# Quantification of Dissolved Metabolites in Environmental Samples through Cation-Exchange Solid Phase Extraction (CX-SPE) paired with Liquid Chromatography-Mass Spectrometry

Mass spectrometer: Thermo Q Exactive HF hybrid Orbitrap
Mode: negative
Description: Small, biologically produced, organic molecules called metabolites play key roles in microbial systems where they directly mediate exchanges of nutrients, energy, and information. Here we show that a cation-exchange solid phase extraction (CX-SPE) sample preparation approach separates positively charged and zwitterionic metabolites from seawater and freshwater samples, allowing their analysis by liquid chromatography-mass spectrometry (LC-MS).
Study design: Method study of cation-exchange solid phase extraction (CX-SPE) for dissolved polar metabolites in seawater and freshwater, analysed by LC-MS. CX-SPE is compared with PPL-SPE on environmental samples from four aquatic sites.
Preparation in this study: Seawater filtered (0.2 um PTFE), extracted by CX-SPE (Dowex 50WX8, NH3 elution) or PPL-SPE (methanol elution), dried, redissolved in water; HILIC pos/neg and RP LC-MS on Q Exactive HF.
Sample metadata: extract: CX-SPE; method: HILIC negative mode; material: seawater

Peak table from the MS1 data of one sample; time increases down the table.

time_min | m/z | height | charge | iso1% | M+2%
8.57 | 172.062 | 1.0e5 | - | - | -
8.57 | 202.073 | 8.0e4 | - | - | -
8.57 | 120.019 | 5.1e4 | - | - | -
8.59 | 195.051 | 2.3e5 | - | - | -
8.60 | 292.892 | 4.5e4 | - | - | -
8.62 | 61.002 | 1.7e5 | - | - | -
8.62 | 116.034 | 5.5e4 | - | - | -
8.64 | 216.099 | 1.0e5 | - | - | -
8.64 | 234.922 | 5.5e4 | - | - | -
8.65 | 146.965 | 9.5e4 | - | - | -
8.65 | 151.025 | 7.9e4 | - | - | -
8.65 | 118.050 | 5.5e4 | - | - | -
8.67 | 61.027 | 6.0e4 | - | - | -
8.67 | 84.990 | 4.2e4 | - | - | -
8.68 | 182.994 | 7.0e4 | - | - | -
8.70 | 179.997 | 5.1e4 | - | - | -
8.71 | 149.046 | 3.2e5 | - | - | -
8.71 | 108.056 | 3.1e5 | - | - | -
8.71 | 216.089 | 3.0e5 | - | - | -
8.71 | 184.062 | 3.0e5 | - | - | -
8.71 | 133.040 | 3.0e5 | - | - | -
8.71 | 119.024 | 2.9e5 | - | - | -
8.71 | 225.090 | 2.8e5 | - | - | -
8.71 | 160.051 | 2.8e5 | - | - | -
8.71 | 161.046 | 2.8e5 | - | - | -
8.71 | 210.079 | 2.8e5 | - | - | -
8.71 | 201.078 | 2.7e5 | - | - | -
8.71 | 183.067 | 2.5e5 | - | - | -
8.71 | 173.046 | 2.2e5 | - | - | -
8.71 | 174.067 | 2.2e5 | - | - | -
8.71 | 158.047 | 2.1e5 | - | - | -
8.71 | 158.072 | 2.1e5 | - | - | -
8.71 | 174.078 | 2.1e5 | - | - | -
8.71 | 228.089 | 2.0e5 | - | - | -
8.71 | 196.064 | 2.0e5 | - | - | -
8.71 | 161.083 | 2.0e5 | - | - | -
8.71 | 116.024 | 1.9e5 | - | - | -
8.71 | 156.056 | 1.9e5 | - | - | -
8.71 | 235.122 | 1.8e5 | - | - | -
8.71 | 155.035 | 1.8e5 | - | - | -
8.71 | 203.093 | 1.7e5 | - | - | -
8.71 | 146.035 | 1.6e5 | - | - | -
8.71 | 89.013 | 1.6e5 | - | - | -
8.71 | 237.090 | 1.6e5 | - | - | -
8.71 | 110.071 | 1.6e5 | - | - | -
8.71 | 164.046 | 1.5e5 | - | - | -
8.71 | 224.094 | 1.5e5 | - | - | -
8.71 | 243.100 | 1.5e5 | - | - | -
8.71 | 239.106 | 1.5e5 | - | - | -
8.71 | 204.089 | 1.5e5 | - | - | -
8.71 | 162.078 | 1.5e5 | - | - | -
8.71 | 164.082 | 1.4e5 | - | - | -
8.71 | 201.089 | 1.4e5 | - | - | -
8.71 | 188.057 | 1.4e5 | - | - | -
8.71 | 80.916 | 1.3e5 | - | - | -
8.71 | 169.052 | 1.3e5 | - | - | -
8.71 | 242.105 | 1.3e5 | - | - | -
8.71 | 154.062 | 1.2e5 | - | - | -
8.71 | 251.106 | 1.2e5 | - | - | -
8.71 | 142.040 | 1.2e5 | - | - | -
8.71 | 241.085 | 1.2e5 | - | - | -
8.71 | 215.093 | 1.1e5 | - | - | -
8.71 | 119.061 | 1.1e5 | - | - | -
8.71 | 117.019 | 1.1e5 | - | - | -
8.71 | 381.204 | 1.0e5 | - | - | -
8.71 | 115.029 | 1.0e5 | - | - | -
8.71 | 346.873 | 1.0e5 | - | - | -
8.71 | 117.045 | 9.8e4 | - | - | -
8.71 | 138.030 | 9.8e4 | - | - | -
8.71 | 348.870 | 9.7e4 | - | - | -
8.71 | 232.084 | 9.4e4 | - | - | -
8.71 | 228.070 | 8.7e4 | - | - | -
8.71 | 146.046 | 8.6e4 | - | - | -
8.71 | 93.019 | 8.0e4 | - | - | -
8.71 | 152.082 | 7.9e4 | - | - | -
8.71 | 123.067 | 7.7e4 | - | - | -
8.71 | 112.039 | 7.6e4 | - | - | -
8.71 | 229.072 | 6.5e4 | - | - | -
8.71 | 265.148 | 6.3e4 | - | - | -
8.71 | 215.057 | 6.2e4 | - | - | -
8.71 | 112.014 | 5.6e4 | - | - | -
8.71 | 162.030 | 5.4e4 | - | - | -
8.71 | 115.050 | 4.9e4 | - | - | -
8.71 | 221.154 | 4.9e4 | - | - | -
8.71 | 190.002 | 4.6e4 | - | - | -
8.71 | 238.128 | 4.4e4 | - | - | -
8.73 | 95.024 | 3.3e5 | - | - | -
8.73 | 177.078 | 3.1e5 | - | - | -
8.73 | 138.066 | 2.9e5 | - | - | -
8.73 | 108.019 | 2.8e5 | - | - | -
8.73 | 124.051 | 2.6e5 | - | - | -
8.73 | 97.040 | 2.3e5 | - | - | -
8.73 | 86.024 | 2.3e5 | - | - | -
8.73 | 134.072 | 2.3e5 | - | - | -
8.73 | 93.008 | 2.2e5 | - | - | -
8.73 | 190.073 | 2.0e5 | - | - | -
8.73 | 135.056 | 2.0e5 | - | - | -
8.73 | 96.056 | 1.7e5 | - | - | -
8.73 | 67.029 | 1.6e5 | - | - | -
8.73 | 72.992 | 1.6e5 | - | - | -
8.73 | 191.094 | 1.6e5 | - | - | -
8.73 | 137.035 | 1.5e5 | - | - | -
8.73 | 84.019 | 1.4e5 | - | - | -
8.73 | 165.078 | 1.4e5 | - | - | -
8.73 | 113.035 | 1.4e5 | - | - | -
8.73 | 127.050 | 1.3e5 | - | - | -
8.73 | 125.035 | 1.3e5 | - | - | -
8.73 | 104.024 | 1.3e5 | - | - | -
8.73 | 191.057 | 1.2e5 | - | - | -
8.73 | 188.094 | 1.2e5 | - | - | -
8.73 | 200.058 | 1.1e5 | - | - | -
8.73 | 205.073 | 1.0e5 | - | - | -
8.73 | 134.864 | 9.8e4 | - | - | -
8.73 | 151.051 | 9.7e4 | - | - | -
8.73 | 150.030 | 9.4e4 | - | - | -
8.73 | 88.987 | 9.0e4 | - | - | -
8.73 | 78.918 | 8.4e4 | - | - | -
8.73 | 135.030 | 8.4e4 | - | - | -
8.73 | 95.060 | 8.3e4 | - | - | -
8.73 | 99.055 | 8.0e4 | - | - | -
8.73 | 94.004 | 7.6e4 | - | - | -
8.73 | 123.019 | 7.4e4 | - | - | -
8.73 | 153.066 | 6.4e4 | - | - | -
8.73 | 84.027 | 5.9e4 | - | - | -
8.73 | 153.030 | 4.3e4 | - | - | -
8.73 | 166.093 | 4.1e4 | - | - | -
8.74 | 153.039 | 2.7e5 | - | - | -
8.74 | 200.986 | 2.2e5 | - | - | -
8.76 | 116.034 | 1.6e5 | - | - | -
8.76 | 183.992 | 1.3e5 | - | - | -
8.76 | 202.499 | 6.3e4 | - | - | -
8.76 | 227.057 | 5.2e4 | - | - | -
8.76 | 94.962 | 5.1e4 | - | - | -
8.79 | 152.020 | 7.3e4 | - | - | -
8.81 | 167.053 | 1.4e5 | - | - | -
8.84 | 111.019 | 1.7e5 | - | - | -
8.84 | 143.107 | 1.3e5 | - | - | -
8.84 | 105.018 | 9.5e4 | - | - | -
8.86 | 61.002 | 2.6e5 | - | - | -
8.86 | 311.953 | 1.4e5 | - | - | -
8.86 | 138.019 | 9.3e4 | - | - | -
8.86 | 212.017 | 7.0e4 | - | - | -
8.86 | 327.031 | 5.9e4 | - | - | -
8.86 | 122.955 | 5.8e4 | - | - | -
8.86 | 61.027 | 5.6e4 | - | - | -
8.86 | 124.001 | 5.2e4 | - | - | -
8.87 | 122.035 | 1.8e5 | - | - | -
8.87 | 222.964 | 1.0e5 | - | - | -
8.87 | 217.108 | 7.3e4 | - | - | -
8.89 | 349.013 | 4.2e4 | - | - | -
8.90 | 159.968 | 2.4e5 | - | - | -
8.90 | 138.985 | 1.5e5 | - | - | -
8.90 | 389.930 | 7.7e4 | - | - | -
8.90 | 61.017 | 7.2e4 | - | - | -
8.90 | 298.963 | 7.1e4 | - | - | -
8.90 | 199.961 | 6.8e4 | - | - | -
8.90 | 138.983 | 6.6e4 | - | - | -
8.90 | 136.936 | 4.1e4 | - | - | -
8.92 | 78.966 | 2.1e5 | - | - | -
8.92 | 349.075 | 1.3e5 | - | - | -
8.94 | 141.001 | 1.4e5 | - | - | -
8.94 | 113.060 | 7.1e4 | - | - | -
8.97 | 227.122 | 5.5e4 | - | - | -
9.00 | 156.944 | 8.2e4 | - | - | -
9.01 | 228.932 | 5.6e4 | - | - | -
9.01 | 180.066 | 4.6e4 | - | - | -
9.01 | 199.007 | 4.1e4 | - | - | -
9.03 | 123.970 | 2.1e5 | - | - | -
9.03 | 272.019 | 1.6e5 | - | - | -
9.03 | 84.044 | 5.0e4 | - | - | -
9.03 | 102.019 | 4.5e4 | - | - | -
9.03 | 377.984 | 4.4e4 | - | - | -
9.04 | 61.002 | 2.2e5 | - | - | -
9.04 | 149.046 | 1.4e5 | - | - | -
9.04 | 157.086 | 4.3e4 | - | - | -
9.08 | 127.076 | 1.2e5 | - | - | -
9.08 | 93.044 | 9.2e4 | - | - | -
9.08 | 312.012 | 9.2e4 | - | - | -
9.08 | 194.940 | 8.0e4 | - | - | -
9.08 | 190.991 | 5.2e4 | - | - | -
9.09 | 174.954 | 2.2e5 | - | - | -
9.09 | 132.029 | 1.5e5 | - | - | -
9.09 | 230.013 | 1.0e5 | - | - | -
9.09 | 162.960 | 8.8e4 | - | - | -
9.09 | 188.939 | 8.2e4 | - | - | -
9.11 | 207.050 | 5.1e4 | - | - | -
9.12 | 148.062 | 4.3e4 | - | - | -
9.14 | 61.027 | 6.7e4 | - | - | -
9.14 | 158.072 | 4.4e4 | - | - | -
9.17 | 135.029 | 8.4e4 | - | - | -
9.17 | 94.963 | 4.4e4 | - | - | -
9.19 | 268.902 | 1.3e5 | - | - | -
9.22 | 66.009 | 2.3e5 | - | - | -
9.22 | 108.019 | 1.6e5 | - | - | -
9.22 | 134.072 | 1.0e5 | - | - | -
9.22 | 76.958 | 5.7e4 | - | - | -
9.22 | 146.055 | 5.2e4 | - | - | -
9.22 | 204.089 | 5.1e4 | - | - | -
9.22 | 193.073 | 4.6e4 | - | - | -
9.22 | 200.058 | 4.5e4 | - | - | -
9.23 | 364.890 | 9.7e4 | - | - | -
9.23 | 289.909 | 6.8e4 | - | - | -
9.23 | 329.125 | 5.2e4 | - | - | -
9.23 | 157.025 | 4.9e4 | - | - | -
9.25 | 132.867 | 2.5e5 | - | - | -
9.25 | 171.831 | 1.7e5 | - | - | -
9.25 | 211.931 | 1.2e5 | - | - | -
9.25 | 366.887 | 6.2e4 | - | - | -
9.25 | 176.082 | 4.6e4 | - | - | -
9.25 | 306.013 | 4.6e4 | - | - | -
9.25 | 227.122 | 4.5e4 | - | - | -
9.25 | 270.899 | 4.1e4 | - | - | -
9.27 | 209.934 | 2.9e5 | - | - | -
9.27 | 94.924 | 2.6e5 | - | - | -
9.27 | 140.071 | 2.2e5 | - | - | -
9.27 | 136.891 | 1.3e5 | - | - | -
9.27 | 136.862 | 8.8e4 | - | - | -
9.27 | 135.894 | 4.6e4 | - | - | -
9.27 | 149.986 | 4.3e4 | - | - | -
9.28 | 169.833 | 3.0e5 | - | - | -
9.28 | 224.013 | 2.8e5 | - | - | -
9.28 | 177.981 | 2.8e5 | - | - | -
9.28 | 167.836 | 2.6e5 | - | - | -
9.28 | 134.864 | 1.6e5 | - | - | -
9.28 | 90.009 | 1.5e5 | - | - | -
9.28 | 287.912 | 1.5e5 | - | - | -
9.28 | 74.961 | 1.3e5 | - | - | -
9.28 | 226.010 | 8.3e4 | - | - | -
9.28 | 212.929 | 7.7e4 | - | - | -
9.28 | 336.899 | 6.4e4 | - | - | -
9.28 | 304.016 | 6.1e4 | - | - | -
9.28 | 223.029 | 4.4e4 | - | - | -
9.30 | 98.966 | 2.5e5 | - | - | -
9.30 | 257.940 | 1.8e5 | - | - | -
9.30 | 69.008 | 8.1e4 | - | - | -
9.30 | 259.937 | 6.7e4 | - | - | -
9.30 | 173.828 | 5.2e4 | - | - | -
9.30 | 312.909 | 5.0e4 | - | - | -
9.30 | 417.181 | 4.5e4 | - | - | -
9.30 | 241.010 | 4.3e4 | - | - | -
9.33 | 121.099 | 1.6e5 | - | - | -
9.36 | 61.002 | 1.3e5 | - | - | -
9.36 | 132.029 | 1.1e5 | - | - | -
9.36 | 120.093 | 5.5e4 | - | - | -
9.36 | 212.016 | 5.5e4 | - | - | -
9.36 | 246.008 | 5.0e4 | - | - | -
9.38 | 166.022 | 5.9e4 | - | - | -
9.38 | 227.120 | 5.2e4 | - | - | -
9.38 | 185.046 | 4.8e4 | - | - | -
9.38 | 193.050 | 4.3e4 | - | - | -
9.39 | 110.975 | 1.7e5 | - | - | -
9.39 | 61.027 | 6.2e4 | - | - | -
9.41 | 184.991 | 5.2e4 | - | - | -
9.44 | 61.998 | 8.4e4 | - | - | -
9.46 | 186.078 | 2.2e5 | - | - | -
9.46 | 93.008 | 1.6e5 | - | - | -
9.46 | 76.987 | 7.3e4 | - | - | -
9.46 | 76.003 | 6.1e4 | - | - | -
9.46 | 120.019 | 5.7e4 | - | - | -
9.46 | 123.067 | 4.5e4 | - | - | -
9.46 | 61.004 | 4.2e4 | - | - | -
9.47 | 107.043 | 2.9e5 | 1 | 11 | -
9.47 | 114.935 | 1.5e5 | - | - | -
9.47 | 69.008 | 9.2e4 | - | - | -
9.47 | 155.036 | 5.0e4 | - | - | -
9.47 | 219.088 | 4.3e4 | - | - | -
9.47 | 164.065 | 4.1e4 | - | - | -
9.49 | 143.034 | 2.6e5 | - | - | -
9.49 | 199.062 | 4.6e4 | - | - | -
9.49 | 92.032 | 4.5e4 | - | - | -
9.50 | 108.019 | 2.2e5 | - | - | -
9.50 | 94.040 | 1.2e5 | - | - | -
9.50 | 161.083 | 8.7e4 | - | - | -
9.50 | 61.027 | 7.9e4 | - | - | -
9.50 | 104.024 | 7.5e4 | - | - | -
9.50 | 193.073 | 7.3e4 | - | - | -
9.50 | 172.991 | 6.5e4 | - | - | -
9.50 | 126.904 | 5.4e4 | - | - | -
9.50 | 201.089 | 4.7e4 | - | - | -
9.50 | 126.030 | 4.4e4 | - | - | -
9.50 | 226.073 | 4.0e4 | - | - | -
9.50 | 218.068 | 4.0e4 | - | - | -
9.52 | 175.062 | 2.9e5 | - | - | -
9.52 | 122.035 | 2.9e5 | - | - | -
9.52 | 199.007 | 2.9e5 | - | - | -
9.52 | 162.067 | 2.7e5 | - | - | -
9.52 | 95.024 | 2.6e5 | - | - | -
9.52 | 214.080 | 2.6e5 | - | - | -
9.52 | 173.083 | 2.5e5 | - | - | -
9.52 | 137.986 | 2.4e5 | - | - | -
9.52 | 177.078 | 2.3e5 | - | - | -
9.52 | 200.002 | 2.3e5 | - | - | -
9.52 | 135.067 | 2.2e5 | - | - | -
9.52 | 98.024 | 2.2e5 | - | - | -
9.52 | 189.078 | 2.2e5 | - | - | -
9.52 | 200.094 | 2.2e5 | - | - | -
9.52 | 138.067 | 2.1e5 | - | - | -
9.52 | 79.956 | 2.1e5 | - | - | -
9.52 | 90.009 | 2.0e5 | - | - | -
9.52 | 179.057 | 1.9e5 | - | - | -
9.52 | 198.078 | 1.8e5 | - | - | -
9.52 | 210.060 | 1.8e5 | - | - | -
9.52 | 97.040 | 1.7e5 | - | - | -
9.52 | 149.046 | 1.6e5 | - | - | -
9.52 | 190.073 | 1.5e5 | - | - | -
9.52 | 108.056 | 1.5e5 | - | - | -
9.52 | 141.000 | 1.5e5 | - | - | -
9.52 | 92.049 | 1.5e5 | - | - | -
9.52 | 202.073 | 1.4e5 | - | - | -
9.52 | 161.046 | 1.4e5 | - | - | -
9.52 | 134.071 | 1.4e5 | - | - | -
9.52 | 216.089 | 1.3e5 | - | - | -
9.52 | 114.019 | 1.3e5 | - | - | -
9.52 | 167.053 | 1.3e5 | - | - | -
9.52 | 102.055 | 1.3e5 | - | - | -
9.52 | 137.035 | 1.2e5 | - | - | -
9.52 | 119.024 | 1.2e5 | - | - | -
9.52 | 191.094 | 1.2e5 | - | - | -
9.52 | 99.044 | 1.1e5 | - | - | -
9.52 | 135.056 | 1.1e5 | - | - | -
9.52 | 158.072 | 1.1e5 | - | - | -
9.52 | 185.083 | 1.1e5 | - | - | -
9.52 | 146.035 | 1.1e5 | - | - | -
9.52 | 96.008 | 1.1e5 | - | - | -
9.52 | 113.035 | 1.1e5 | - | - | -
9.52 | 152.046 | 1.0e5 | - | - | -
9.52 | 84.019 | 1.0e5 | - | - | -
9.52 | 133.040 | 9.8e4 | - | - | -
9.52 | 254.116 | 9.7e4 | - | - | -
9.52 | 178.062 | 9.5e4 | - | - | -
9.52 | 160.062 | 9.0e4 | - | - | -
9.52 | 150.030 | 8.7e4 | - | - | -
9.52 | 140.046 | 8.4e4 | - | - | -
9.52 | 228.089 | 7.9e4 | - | - | -
9.52 | 162.078 | 7.8e4 | - | - | -
9.52 | 205.073 | 7.7e4 | - | - | -
9.52 | 243.100 | 7.7e4 | - | - | -
9.52 | 149.083 | 7.7e4 | - | - | -
9.52 | 100.003 | 7.6e4 | - | - | -
9.52 | 112.998 | 7.6e4 | - | - | -
9.52 | 348.870 | 7.5e4 | - | - | -
9.52 | 200.058 | 7.4e4 | - | - | -
9.52 | 88.987 | 7.3e4 | - | - | -
9.52 | 98.035 | 7.2e4 | - | - | -
9.52 | 158.035 | 7.1e4 | - | - | -
9.52 | 211.074 | 6.9e4 | - | - | -
9.52 | 115.050 | 6.5e4 | - | - | -
9.52 | 122.071 | 6.5e4 | - | - | -
9.52 | 99.055 | 6.4e4 | - | - | -
9.52 | 218.105 | 6.4e4 | - | - | -
9.52 | 138.030 | 6.4e4 | - | - | -
9.52 | 215.105 | 6.3e4 | - | - | -
9.52 | 255.100 | 6.3e4 | - | - | -
9.52 | 115.029 | 6.1e4 | - | - | -
9.52 | 151.051 | 6.0e4 | - | - | -
9.52 | 180.078 | 6.0e4 | - | - | -
9.52 | 94.004 | 5.6e4 | - | - | -
9.52 | 166.014 | 5.4e4 | - | - | -
9.52 | 95.060 | 5.3e4 | - | - | -
9.52 | 126.066 | 5.3e4 | - | - | -
9.52 | 188.094 | 5.3e4 | - | - | -
9.52 | 232.084 | 5.3e4 | - | - | -
9.52 | 157.011 | 5.3e4 | - | - | -
9.52 | 146.054 | 5.2e4 | - | - | -
9.52 | 217.072 | 5.0e4 | - | - | -
9.52 | 217.084 | 5.0e4 | - | - | -
9.52 | 192.089 | 4.9e4 | - | - | -
9.52 | 244.084 | 4.8e4 | - | - | -
9.52 | 117.045 | 4.8e4 | - | - | -
9.52 | 197.083 | 4.8e4 | - | - | -
9.52 | 176.082 | 4.7e4 | - | - | -
9.52 | 229.063 | 4.6e4 | - | - | -
9.52 | 229.084 | 4.4e4 | - | - | -
9.52 | 139.062 | 4.4e4 | - | - | -
9.52 | 223.073 | 4.3e4 | - | - | -
9.52 | 241.085 | 4.2e4 | - | - | -
9.52 | 122.024 | 4.2e4 | - | - | -
9.52 | 231.100 | 4.2e4 | - | - | -
9.52 | 181.992 | 4.2e4 | - | - | -
9.52 | 78.918 | 4.0e4 | - | - | -
9.52 | 112.051 | 4.0e4 | - | - | -
9.52 | 125.071 | 4.0e4 | - | - | -
9.53 | 179.997 | 5.7e4 | - | - | -
9.53 | 155.045 | 4.9e4 | - | - | -
9.53 | 84.990 | 4.0e4 | - | - | -
9.55 | 121.029 | 3.1e5 | - | - | -
9.55 | 93.020 | 6.4e4 | - | - | -
9.55 | 151.062 | 6.3e4 | - | - | -
9.55 | 234.042 | 4.6e4 | - | - | -
9.55 | 112.014 | 4.3e4 | - | - | -
9.56 | 135.044 | 1.1e5 | - | - | -
9.56 | 61.036 | 7.6e4 | - | - | -
9.56 | 139.051 | 6.9e4 | - | - | -
9.56 | 212.878 | 6.0e4 | - | - | -
9.56 | 241.977 | 5.1e4 | - | - | -
9.56 | 215.068 | 4.0e4 | - | - | -
9.58 | 179.034 | 2.5e5 | - | - | -
9.61 | 272.019 | 1.6e5 | - | - | -
9.61 | 156.066 | 4.9e4 | - | - | -
9.63 | 182.994 | 1.1e5 | - | - | -
